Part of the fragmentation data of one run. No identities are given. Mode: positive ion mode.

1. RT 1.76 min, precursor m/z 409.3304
# Minor, below 10%
59.0648
# Intermediate, 10-50%
179.1096; 123.0769; 251.1695; 150.0242; 149.0284
# Dominant, above 50% of base peak
409.3247

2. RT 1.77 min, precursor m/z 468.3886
# Minor, below 10%
283.1686; 133.0880; 239.1538; 177.1110; 59.0626
# Intermediate, 10-50%
451.3589
# Dominant, above 50% of base peak
468.3903

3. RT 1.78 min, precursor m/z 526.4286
# Minor, below 10%
509.4156; 177.1101; 441.1839; 509.3877; 377.1868; 89.0563
# Intermediate, 10-50%
341.3146; 421.2752
# Dominant, above 50% of base peak
526.4274

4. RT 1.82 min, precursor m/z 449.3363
# Intermediate, 10-50%
59.0713
# Dominant, above 50% of base peak
59.0629

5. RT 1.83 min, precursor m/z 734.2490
# Minor, below 10%
529.8222; 557.1585
# Intermediate, 10-50%
638.1522; 674.2274
# Dominant, above 50% of base peak
616.1772

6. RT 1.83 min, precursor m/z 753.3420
# Minor, below 10%
616.1708; 693.2961; 693.2358
# Intermediate, 10-50%
88.1120
# Dominant, above 50% of base peak
753.3393

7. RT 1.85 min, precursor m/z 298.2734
# Intermediate, 10-50%
87.0477
# Dominant, above 50% of base peak
196.9222; 281.1233

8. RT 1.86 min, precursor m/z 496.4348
# Intermediate, 10-50%
88.1139; 104.1042; 313.2712; 479.3839; 478.3235; 100.1145
# Dominant, above 50% of base peak
496.4359; 184.0719

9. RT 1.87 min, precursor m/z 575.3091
# Minor, below 10%
532.3461; 533.3398; 471.3062
# Intermediate, 10-50%
59.0628
# Dominant, above 50% of base peak
575.3164

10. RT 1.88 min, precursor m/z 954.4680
# Minor, below 10%
896.4304
# Intermediate, 10-50%
674.2301; 954.4691
# Dominant, above 50% of base peak
616.1733

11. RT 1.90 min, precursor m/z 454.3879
# Intermediate, 10-50%
409.3227; 88.1130
# Dominant, above 50% of base peak
454.3860

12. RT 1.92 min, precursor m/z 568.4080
# Minor, below 10%
492.3432
# Intermediate, 10-50%
568.4053; 184.0731
# Dominant, above 50% of base peak
510.3537

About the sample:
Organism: Homo sapiens
Sample: material: subcutaneous adipose tissue; treatment: before acute exercise; method: QTOF positive mode
Project: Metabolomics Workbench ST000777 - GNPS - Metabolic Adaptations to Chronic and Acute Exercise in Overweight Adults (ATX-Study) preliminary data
